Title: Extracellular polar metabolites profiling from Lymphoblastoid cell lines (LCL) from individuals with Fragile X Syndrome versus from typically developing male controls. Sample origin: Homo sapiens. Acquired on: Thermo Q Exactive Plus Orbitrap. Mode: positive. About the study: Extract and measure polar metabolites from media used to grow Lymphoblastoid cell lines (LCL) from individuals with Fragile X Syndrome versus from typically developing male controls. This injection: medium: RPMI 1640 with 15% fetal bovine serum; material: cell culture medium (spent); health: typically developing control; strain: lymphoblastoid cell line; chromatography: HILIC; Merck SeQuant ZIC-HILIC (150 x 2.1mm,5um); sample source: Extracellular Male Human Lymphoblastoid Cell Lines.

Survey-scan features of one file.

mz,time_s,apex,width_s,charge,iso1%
391.072,269,4.9e5,23,-,-
113.107,271,5.8e6,139,-,-
74.097,271,5.7e6,9,-,-
375.098,271,3.8e6,24,1,19
331.108,271,6.3e5,24,1,15
139.123,272,9.1e5,10,-,-
184.097,272,5.7e5,20,-,-
309.126,273,1.2e7,29,1,16
115.087,273,1.0e6,7,-,-
353.116,275,5.4e7,24,1,17
220.118,275,3.3e7,20,-,-
160.042,275,3.4e6,24,1,7
245.095,275,2.9e6,17,1,10
202.107,275,2.0e6,23,1,10
290.123,275,1.0e6,14,1,14
114.037,275,6.2e5,24,-,-
138.066,276,1.8e6,17,1,7
72.081,276,1.4e6,4,-,-
227.084,276,6.5e5,16,-,-
688.217,276,5.3e5,60,-,-
92.037,276,5.0e5,427,-,-
198.087,278,4.1e7,21,1,9
86.060,278,2.2e6,7,-,-
115.087,279,3.2e6,9,1,6
466.175,279,2.5e6,13,1,24
115.063,279,2.2e6,7,-,-
114.061,279,1.0e6,16,-,-
96.056,279,5.1e5,23,-,-
114.060,279,4.6e5,14,-,-
180.076,281,2.0e6,21,-,-
263.121,281,1.5e6,37,-,-
231.149,281,5.5e5,31,-,-
311.122,281,5.2e5,33,1,21
257.128,281,5.0e5,52,1,22
128.053,281,4.7e5,29,-,-
114.062,282,1.7e6,13,-,-
87.092,282,5.8e5,20,-,-
114.062,283,1.7e6,13,-,-
171.076,285,5.1e6,20,1,9
114.066,286,2.6e8,16,1,5
166.072,286,9.3e5,20,1,8
227.125,288,7.7e6,14,1,10
115.063,288,2.8e6,7,-,-
121.084,288,2.2e6,6,-,-
103.054,288,1.8e6,6,-,-
73.077,288,9.2e5,31,-,-
136.048,289,1.9e6,17,1,7
72.081,289,1.6e6,30,-,-
146.081,289,1.4e6,20,-,-
114.072,289,7.3e5,17,-,-
215.139,289,4.8e5,13,-,-
86.060,291,6.0e6,17,1,4
218.138,293,1.0e7,19,1,11
88.076,293,7.1e6,31,-,-
130.159,293,5.4e6,165,-,-
96.081,293,1.9e6,37,-,-
307.111,293,9.1e5,44,-,-
120.081,295,6.2e7,9,1,9
166.086,295,5.8e7,9,1,10
158.117,295,2.1e7,9,1,9
74.097,295,6.3e6,30,-,-
149.060,295,9.8e5,13,1,11
114.091,295,7.9e5,16,1,12
131.049,295,7.1e5,9,-,-
190.086,295,6.0e5,13,1,15
103.054,296,4.1e6,11,1,9
118.065,296,1.8e6,11,1,8
137.046,296,1.3e6,4,-,-
144.081,296,1.1e6,13,1,10
328.138,296,5.0e5,17,1,16
255.097,298,3.9e6,20,1,14
210.050,298,8.4e5,14,1,15
91.055,298,5.6e5,14,-,-
234.077,299,1.5e6,11,1,7
241.154,299,7.5e5,21,1,14
112.051,299,6.8e5,14,-,-
95.061,299,6.7e5,24,-,-
316.136,301,7.2e5,13,1,15
141.066,303,5.5e6,21,1,7
229.154,303,2.0e6,19,1,12
168.069,303,5.2e5,17,-,-
159.028,305,2.8e6,11,-,-
113.107,306,7.6e6,57,-,-
111.092,306,4.1e6,27,-,-
144.982,306,3.3e6,6,-,-
115.123,306,2.3e6,20,-,-
72.081,306,2.0e6,39,-,-
96.081,306,1.9e6,33,-,-
146.980,306,1.5e6,6,-,-
98.072,306,7.8e5,131,-,-
70.066,306,5.4e5,21,1,9
137.046,308,3.5e7,9,1,6
88.076,308,7.3e6,37,-,-
171.149,308,2.4e6,59,-,-
132.102,308,1.8e6,7,-,-
294.154,308,1.6e6,27,-,-
182.103,309,9.9e5,13,1,8
74.097,311,7.2e6,31,-,-
86.097,311,2.5e6,6,-,-
112.051,312,3.8e6,17,1,5
138.043,312,5.2e5,16,-,-
171.149,313,2.4e6,11,-,-
159.028,316,3.7e6,10,1,5
132.102,318,5.4e7,6,1,8
144.102,318,6.2e6,7,-,-
178.086,318,5.6e5,27,-,-
148.097,321,5.6e5,13,-,-
209.092,322,6.8e5,14,1,10
86.097,325,5.5e7,9,-,-
144.102,325,9.7e6,13,1,8
335.105,325,4.8e6,18,1,16
687.214,325,1.5e6,23,1,36
270.074,325,6.7e5,31,1,12
173.128,325,5.4e5,31,-,-
132.102,326,1.2e8,10,-,-
319.116,326,6.9e5,13,1,14
158.081,328,6.5e5,18,-,-
86.097,331,4.6e7,6,-,-
133.105,331,6.0e6,6,-,-
245.149,331,4.9e5,17,1,12
111.092,332,3.4e6,6,-,-
171.113,333,2.3e6,280,-,-
74.097,335,5.4e6,10,-,-
130.050,335,4.5e6,7,1,7
76.076,335,3.2e6,7,1,3
202.118,335,9.7e5,16,1,11
104.071,335,6.7e5,37,-,-
130.159,336,5.4e6,20,-,-
174.014,336,8.9e5,23,-,-
204.123,338,1.4e7,16,1,9
130.086,340,5.9e6,10,1,6
84.045,340,1.3e6,17,-,-
104.071,340,6.8e5,34,-,-
80.050,340,6.7e5,20,-,-
141.066,340,5.3e5,17,-,-
291.069,340,4.8e5,18,1,19
132.102,342,1.5e8,20,1,7
86.097,342,1.2e8,16,1,0
119.090,342,2.1e7,10,1,6
87.100,342,7.0e6,13,1,2
130.159,342,6.3e6,70,-,-
130.050,342,5.2e6,10,-,-
140.068,342,4.8e6,16,1,5
84.081,342,1.4e6,18,1,5
106.086,342,7.1e5,14,-,-
133.099,342,6.3e5,14,-,-
156.042,343,1.2e6,26,-,-
193.154,343,5.6e5,11,-,-
133.105,345,1.0e7,13,1,3
118.081,345,2.0e6,17,-,-
150.058,346,3.5e7,7,1,6
118.080,346,7.2e5,18,-,-
118.075,346,6.8e5,11,-,-
86.094,346,5.8e5,18,-,-
257.147,348,4.9e6,17,1,12
235.165,348,3.0e6,13,1,12
119.083,348,1.9e6,14,-,-
118.086,349,4.5e8,17,1,6
133.032,350,1.7e7,14,1,5
104.053,350,5.7e6,14,1,5
152.054,350,1.7e6,14,-,-
96.081,350,1.5e6,18,-,-
87.027,350,6.1e5,14,-,-
188.070,352,2.0e7,16,1,13
118.083,352,2.8e6,11,-,-
234.077,352,2.2e6,36,1,10
102.055,352,9.2e5,16,-,-
118.074,352,8.9e5,9,-,-
319.295,352,7.2e5,18,1,19
250.051,352,5.9e5,36,-,-
205.097,353,1.1e7,16,1,12
72.081,353,2.3e6,30,-,-
146.060,353,1.0e6,14,-,-
159.091,353,6.7e5,17,-,-
118.127,353,5.3e5,16,-,-
74.097,355,7.5e6,16,-,-
88.076,355,6.9e6,14,-,-
111.092,355,3.4e6,7,-,-
119.084,355,1.2e6,6,-,-
148.043,355,5.9e5,17,-,-
249.061,356,4.6e5,16,-,-
174.124,359,2.2e6,14,1,8
119.090,360,4.2e6,7,-,-
156.990,360,1.1e6,24,1,7
112.051,362,9.9e5,7,-,-
139.050,362,9.4e5,16,-,-
141.138,362,5.5e5,81,-,-
208.118,363,5.9e5,19,1,10
280.139,363,5.3e5,24,1,13
138.055,366,1.2e6,16,1,8
228.097,368,1.6e6,17,1,9
128.953,368,4.6e5,12,-,-
112.051,369,1.5e6,12,1,5
115.123,372,3.1e6,59,-,-
74.097,373,8.5e6,17,-,-
132.102,373,6.9e6,17,-,-
114.092,373,1.2e6,68,-,-
128.954,373,5.2e5,19,-,-
170.117,375,4.9e5,14,1,11
111.092,376,4.0e6,25,-,-
96.081,376,2.2e6,26,1,8
156.990,376,1.2e6,45,-,-
182.048,378,6.6e5,17,1,6
74.097,381,8.6e6,9,-,-
204.134,381,7.7e6,16,1,8
72.081,381,3.7e6,27,-,-
73.077,381,5.6e5,39,-,-
112.087,382,4.8e5,42,-,-
104.071,384,7.4e6,10,1,5
139.123,384,1.4e6,225,-,-
176.092,384,1.2e6,7,-,-
148.097,385,1.7e6,17,1,7
90.092,388,5.8e5,40,-,-
72.081,389,1.5e7,6,-,-
194.102,389,3.7e6,17,1,8
88.076,391,7.3e6,10,-,-
176.092,391,1.6e6,13,1,8
244.079,391,6.9e5,20,1,9
100.112,392,5.8e5,115,-,-
72.081,394,2.2e7,13,1,4
129.102,394,1.4e6,17,1,5
130.086,394,1.1e6,32,1,8
70.066,397,2.9e6,6,-,-
117.074,398,1.9e6,6,-,-
113.107,399,9.1e6,58,1,7
87.092,401,8.2e5,52,-,-
116.071,402,1.9e8,6,-,-
90.092,404,2.7e6,16,1,5
136.076,404,1.6e6,6,-,-
86.097,404,1.1e6,24,-,-
74.097,405,9.4e6,22,-,-
71.069,405,1.3e6,9,-,-
116.066,407,1.6e6,14,1,5
116.082,407,7.9e5,10,-,-
116.058,407,6.8e5,7,-,-
156.102,407,6.0e5,17,-,-
160.034,407,5.7e5,17,-,-
157.097,408,8.8e5,16,1,10
138.052,408,5.1e5,14,-,-
117.077,408,4.7e5,14,-,-
116.071,409,3.6e8,7,1,0
70.066,409,2.8e7,6,1,8
117.074,411,2.1e7,16,1,3
234.077,411,2.8e6,46,1,9
245.149,411,6.3e5,13,-,-
203.139,412,2.5e6,14,1,10
250.051,412,1.4e6,23,1,13
116.076,412,9.7e5,13,-,-
116.063,412,7.0e5,9,1,10
116.080,412,5.4e5,13,-,-
118.123,412,5.3e5,19,-,-
70.066,414,2.4e7,11,1,9
116.067,414,2.2e6,13,-,-
170.092,415,1.8e7,14,1,7
182.081,415,1.7e7,16,1,9
136.076,415,6.8e6,16,1,9
158.092,415,3.9e6,14,1,7
123.044,415,2.7e6,16,1,6
119.049,415,1.6e6,14,1,11
147.044,415,1.3e6,11,1,10
189.123,415,5.7e5,13,1,17
95.049,415,5.4e5,13,-,-
116.084,415,5.2e5,6,-,-
143.081,415,4.8e5,35,-,-
165.054,417,5.8e6,16,1,10
91.055,417,9.5e5,16,1,9
226.045,417,8.1e5,17,1,12
118.065,417,4.7e5,17,-,-
74.097,418,9.3e6,9,-,-
241.154,418,8.4e5,16,1,14
72.081,421,2.9e6,66,-,-
115.123,422,3.1e6,100,-,-
156.991,422,1.1e6,26,-,-
87.092,422,8.8e5,91,-,-
122.081,422,8.7e5,16,-,-
159.149,422,5.2e5,338,-,-
123.040,422,5.2e5,94,-,-
146.081,424,3.1e6,16,1,7
100.076,424,5.7e5,20,-,-
148.097,425,2.2e6,17,1,7
276.144,425,5.0e5,12,1,14
125.071,427,7.0e5,70,-,-
141.138,427,6.7e5,70,-,-
113.108,428,8.2e6,63,-,-
111.092,428,3.7e6,76,-,-
229.154,428,2.9e6,16,1,12
203.052,428,1.7e6,9,1,7
130.159,430,5.3e6,79,-,-
171.149,430,2.6e6,122,-,-
114.091,430,9.2e5,99,-,-
256.081,432,7.1e5,13,1,12
74.097,434,9.5e6,6,-,-
86.097,434,8.6e5,110,-,-
114.066,434,4.8e5,24,-,-
162.112,435,6.1e7,13,1,8
88.076,435,7.6e6,20,-,-
98.097,435,8.1e5,224,-,-
274.092,437,7.2e5,13,1,11
168.069,437,6.5e5,82,-,-
391.101,437,5.2e5,16,-,-
146.117,438,9.7e6,13,1,8
160.133,438,3.6e6,13,1,8
144.102,438,2.1e6,13,1,9
204.086,438,7.0e5,19,-,-
112.076,440,6.9e5,13,1,7
175.108,441,9.5e6,11,1,8
166.053,441,2.4e6,11,1,6
414.177,441,2.1e6,13,1,15
413.181,441,5.3e5,13,-,-
212.095,442,1.5e7,37,-,-
74.097,442,9.5e6,9,-,-
126.055,442,8.7e5,24,-,-
247.129,442,6.5e5,13,1,13
116.107,442,4.7e5,80,-,-
88.076,447,5.3e6,9,-,-
259.092,447,4.6e5,11,-,-
124.087,448,1.2e6,44,-,-
168.077,450,8.7e5,12,1,6
171.149,451,2.2e6,17,-,-
213.098,460,1.1e6,37,1,12
252.107,460,6.9e5,10,1,10
274.092,460,6.3e5,19,1,15
214.091,460,6.2e5,39,-,-
282.118,460,5.8e5,14,1,16
74.097,461,8.4e6,6,-,-
416.193,461,4.7e5,7,-,-
205.068,467,2.9e6,10,1,7
247.140,467,2.8e6,13,1,10
393.117,467,6.4e5,9,1,12
132.077,468,3.0e6,4,-,-
263.073,468,1.3e6,13,1,10
122.081,468,6.9e5,14,-,-
174.087,468,6.0e5,17,1,12
141.138,468,5.4e5,193,-,-
146.081,468,4.9e5,13,-,-
194.102,470,1.6e7,20,1,8
156.991,470,9.3e5,30,-,-
332.095,470,8.0e5,10,1,15
307.026,470,6.3e5,14,-,-
187.108,470,6.1e5,10,1,15
205.118,470,5.2e5,9,-,-
310.113,470,5.0e5,16,1,13
102.055,471,4.5e6,7,1,5
244.097,471,7.3e5,14,1,15
162.076,471,6.0e5,21,-,-
139.988,471,5.4e5,21,-,-
120.066,473,1.6e7,11,1,5
176.092,473,1.1e7,28,1,8
234.077,473,7.8e6,16,1,7
391.101,473,6.4e6,16,1,14
203.052,473,4.4e6,13,1,7
114.055,473,9.5e5,7,-,-
294.118,473,6.4e5,10,1,14
214.012,473,5.2e5,13,-,-
74.061,474,4.6e6,11,1,4
390.105,474,1.6e6,17,-,-
106.086,474,1.3e6,19,-,-
250.051,474,7.8e5,19,-,-
196.064,474,6.9e5,10,-,-
219.134,475,6.4e5,11,-,-
140.986,475,4.7e5,26,-,-
110.071,477,2.8e6,6,-,-
132.070,477,6.7e5,6,-,-
407.075,477,5.0e5,16,-,-
72.081,478,2.4e6,27,-,-
138.066,478,8.3e5,13,-,-
132.060,478,7.5e5,11,-,-
86.060,480,1.5e7,11,1,5
110.071,481,5.1e6,4,-,-
297.057,481,2.4e6,16,-,-
154.059,481,2.2e6,16,1,6
132.066,483,1.2e8,14,1,0
133.080,483,1.6e7,9,1,2
90.055,483,1.5e7,11,1,3
133.069,483,6.8e6,14,1,2
136.048,483,2.6e6,14,-,-
83.061,483,2.5e6,6,-,-
114.055,483,2.4e6,13,1,5
280.092,484,8.0e6,13,1,9
263.146,484,7.8e5,10,-,-
132.076,485,3.6e8,14,1,5
258.110,485,3.3e7,13,1,9
86.060,485,1.6e7,11,1,5
133.074,485,4.0e6,14,1,5
209.033,485,5.7e5,17,-,-
169.058,487,6.5e6,4,-,-
83.061,487,4.4e6,8,1,6
101.071,487,1.2e6,6,-,-
114.066,488,4.5e6,14,1,5
104.107,488,4.1e6,18,-,-
156.077,490,3.4e7,13,-,-
309.129,490,7.2e6,14,1,12
83.061,490,5.2e6,10,1,5
331.110,490,4.2e6,14,1,11
84.045,491,5.6e7,7,1,5
129.066,491,3.5e7,13,1,5
169.058,491,1.5e7,21,1,5
151.048,491,3.0e6,8,-,-
131.047,491,9.8e5,6,-,-
185.032,491,6.5e5,24,-,-
